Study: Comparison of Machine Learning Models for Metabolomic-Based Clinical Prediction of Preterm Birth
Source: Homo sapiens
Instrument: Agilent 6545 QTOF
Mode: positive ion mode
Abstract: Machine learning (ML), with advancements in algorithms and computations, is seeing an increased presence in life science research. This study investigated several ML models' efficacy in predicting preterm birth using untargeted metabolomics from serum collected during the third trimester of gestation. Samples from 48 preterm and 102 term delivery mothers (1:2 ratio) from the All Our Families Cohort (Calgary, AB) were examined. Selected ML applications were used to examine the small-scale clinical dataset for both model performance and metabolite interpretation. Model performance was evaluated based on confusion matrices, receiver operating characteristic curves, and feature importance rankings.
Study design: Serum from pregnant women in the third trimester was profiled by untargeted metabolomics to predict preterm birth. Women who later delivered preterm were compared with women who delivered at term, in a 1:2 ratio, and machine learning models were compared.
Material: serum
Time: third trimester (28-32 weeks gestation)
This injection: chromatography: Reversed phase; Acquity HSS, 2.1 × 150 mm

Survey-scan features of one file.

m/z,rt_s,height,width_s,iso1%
276.143,93,6.5e3,11,12
294.154,93,2.0e4,11,9
86.096,95,1.3e5,7,6
132.102,96,1.2e6,8,6
176.066,96,4.5e3,6,8
155.081,97,6.8e3,5,7
320.157,100,7.2e3,6,13
203.008,100,2.1e4,5,4
175.047,101,1.6e4,6,6
199.058,101,1.2e4,7,7
116.070,106,9.3e3,6,-
153.065,106,4.8e3,7,-
172.096,107,2.7e4,4,-
289.089,108,1.8e4,4,7
228.084,108,1.2e4,6,7
168.063,108,6.3e3,5,-
215.053,108,3.4e4,5,6
213.073,108,6.0e3,6,10
157.083,109,1.0e4,5,6
149.019,109,2.1e4,5,3
154.047,110,5.6e3,6,-
173.079,113,7.4e5,7,6
235.048,113,9.7e3,7,-
95.025,114,4.4e3,6,-
116.016,116,5.4e3,5,-
187.057,117,8.5e3,5,7
118.086,117,1.4e4,10,6
140.068,120,7.0e4,8,4
231.083,120,5.4e3,6,-
169.047,121,4.8e4,6,4
185.078,121,1.2e4,6,6
191.029,121,7.6e3,6,-
167.031,121,6.6e3,7,-
204.123,121,4.9e3,6,11
289.089,122,4.7e4,6,6
418.192,123,1.6e4,5,13
100.112,125,4.2e4,5,5
199.058,128,6.2e3,8,7
231.083,133,6.2e3,8,-
189.102,134,2.0e4,7,-
161.018,134,2.1e4,6,3
155.001,135,5.2e3,7,-
157.047,137,5.7e3,7,6
213.073,140,1.1e4,8,-
186.112,144,7.2e4,4,6
89.507,144,5.9e3,55,-
245.099,146,4.4e3,10,-
130.086,147,4.3e3,9,9
194.079,148,4.1e4,17,-
157.083,149,6.0e3,6,-
168.063,150,1.1e4,6,6
234.133,150,5.4e3,10,11
188.068,154,4.5e3,6,-
131.049,154,7.5e3,6,-
166.087,154,1.3e6,8,10
120.081,154,8.2e5,7,7
107.049,154,6.3e3,7,-
149.059,154,4.7e3,7,12
103.054,155,8.1e4,7,6
323.156,155,8.2e3,8,13
305.146,157,1.1e4,18,13
189.043,157,4.6e3,5,8
328.138,158,4.6e3,11,-
227.089,159,1.2e4,17,-
100.076,159,9.3e4,5,3
122.058,159,4.6e4,5,4
199.058,159,5.6e3,8,-
213.073,161,9.4e4,8,5
198.074,161,9.6e3,9,-
158.118,161,4.5e3,5,9
154.084,162,1.4e5,7,3
132.102,162,2.4e4,7,5
183.063,167,3.0e4,5,5
168.063,169,5.4e3,5,-
202.143,170,4.6e3,4,12
229.069,170,1.4e4,3,7
207.087,170,6.5e3,3,-
245.099,171,6.6e3,3,8
217.105,173,1.4e6,3,8
195.122,173,2.1e4,3,6
117.038,173,6.8e3,3,-
279.074,173,5.7e3,3,-
239.138,174,1.3e4,6,10
157.084,174,7.2e4,4,5
187.094,176,5.3e4,4,5
171.063,177,1.2e4,4,5
185.042,177,5.4e3,4,-
232.154,178,6.0e3,4,10
431.225,178,7.3e3,4,-
181.072,179,1.0e4,3,14
301.125,180,9.4e3,4,-
231.170,182,1.5e4,3,12
197.078,182,8.9e3,4,8
157.084,184,2.0e5,5,4
243.083,185,1.6e4,5,7
227.138,185,7.7e3,4,10
213.073,186,8.9e3,4,8
302.195,186,2.0e4,4,11
207.110,188,2.4e4,4,7
185.042,188,1.1e4,5,5
